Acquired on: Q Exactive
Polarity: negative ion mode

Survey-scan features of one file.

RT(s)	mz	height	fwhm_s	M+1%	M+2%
448	229.000	1.2e5	16	-	-
448	432.084	1.1e5	18	-	-
448	291.036	9.8e4	54	-	-
448	471.100	9.6e4	22	32	-
448	530.121	8.2e4	16	-	-
448	392.048	4.3e4	23	-	-
448	479.086	5.1e5	22	15	-
448	531.117	3.3e5	15	24	7
448	265.057	2.9e5	16	14	-
448	205.036	2.0e5	27	-	-
448	469.085	1.5e5	17	20	-
448	287.059	1.2e5	21	-	-
448	187.098	1.1e5	16	-	-
448	228.052	1.1e5	16	-	-
448	261.026	1.1e5	18	-	-
448	392.065	9.5e4	38	24	-
448	449.075	9.0e4	18	-	-
448	272.042	8.9e4	29	-	-
448	478.103	8.9e4	13	-	-
448	505.105	7.6e4	31	-	-
448	869.115	6.3e4	19	-	-
448	261.076	6.2e4	17	-	-
448	143.072	6.1e4	10	-	-
448	201.089	5.3e4	18	-	-
448	180.990	5.3e4	12	-	-
448	129.058	5.2e4	12	-	-
448	443.014	4.6e4	23	-	-
448	418.069	3.8e4	18	-	-
448	225.041	3.7e4	7	-	-
450	141.020	1.5e5	45	-	-
450	784.157	1.0e5	13	-	-
450	153.020	9.7e4	24	-	-
450	145.009	8.1e4	12	-	-
450	215.068	7.0e4	20	-	-
450	87.045	6.5e4	32	-	-
450	187.073	6.1e4	13	-	-
450	137.025	3.7e4	7	-	-
451	453.090	3.1e5	23	-	-
451	487.095	2.0e5	28	19	-
451	215.020	1.7e5	21	-	-
451	260.055	1.1e5	20	-	-
451	216.016	9.1e4	42	-	-
451	157.051	5.6e4	60	-	-
451	109.041	5.4e4	32	-	-
451	475.072	5.0e4	18	-	-
451	457.061	4.3e4	18	-	-
451	299.041	4.3e4	9	-	-
451	242.177	3.8e4	5	-	-
451	493.083	3.8e4	24	-	-
453	259.046	2.0e5	28	-	-
453	113.024	1.4e5	29	-	-
453	191.012	8.3e4	35	-	-
453	128.982	6.5e4	20	-	-
453	432.060	4.7e4	17	-	-
454	297.047	3.5e5	14	-	-
454	243.052	1.8e5	21	-	-
454	201.041	1.7e5	29	-	-
454	288.976	8.8e4	15	-	-
454	107.024	7.2e4	14	-	-
454	123.902	5.5e4	23	-	-
454	137.941	5.3e4	21	-	-
454	145.051	4.4e4	17	-	-
454	261.051	4.3e4	8	-	-
454	115.060	3.8e4	9	-	-
454	406.067	3.8e4	17	-	-
454	484.096	3.8e4	23	-	-
455	259.027	1.4e5	18	-	-
455	293.033	9.7e4	13	-	-
455	276.041	8.3e4	12	-	-
455	304.049	6.7e4	13	-	-
455	440.015	3.9e4	21	21	-
456	218.036	3.9e5	12	-	-
456	475.090	3.7e5	21	-	-
456	106.023	2.8e5	15	-	-
456	407.048	1.9e5	21	-	-
456	263.066	1.4e5	20	-	-
456	279.036	1.1e5	12	-	-
456	145.021	7.3e4	20	-	-
456	322.059	7.3e4	11	-	-
456	104.991	4.8e4	11	-	-
456	354.015	4.6e4	8	-	-
456	190.951	4.3e4	26	-	-
457	398.059	4.2e5	22	-	-
457	319.048	3.7e5	14	-	-
457	323.044	3.2e5	17	-	-
457	277.038	3.0e5	15	-	-
457	304.037	2.0e5	15	-	-
457	374.079	1.7e5	12	-	-
457	322.048	1.0e5	15	-	-
457	502.106	5.4e4	15	-	-
457	253.003	5.0e4	9	-	-
457	490.083	4.5e4	15	-	-
457	652.083	4.2e4	20	-	-
457	352.053	1.7e5	20	-	-
457	416.069	1.5e5	20	-	-
457	145.009	1.0e5	15	-	-
457	228.013	1.0e5	20	-	-
457	376.079	8.6e4	14	-	-
457	105.016	6.4e4	11	-	-
457	183.030	4.5e4	15	-	-
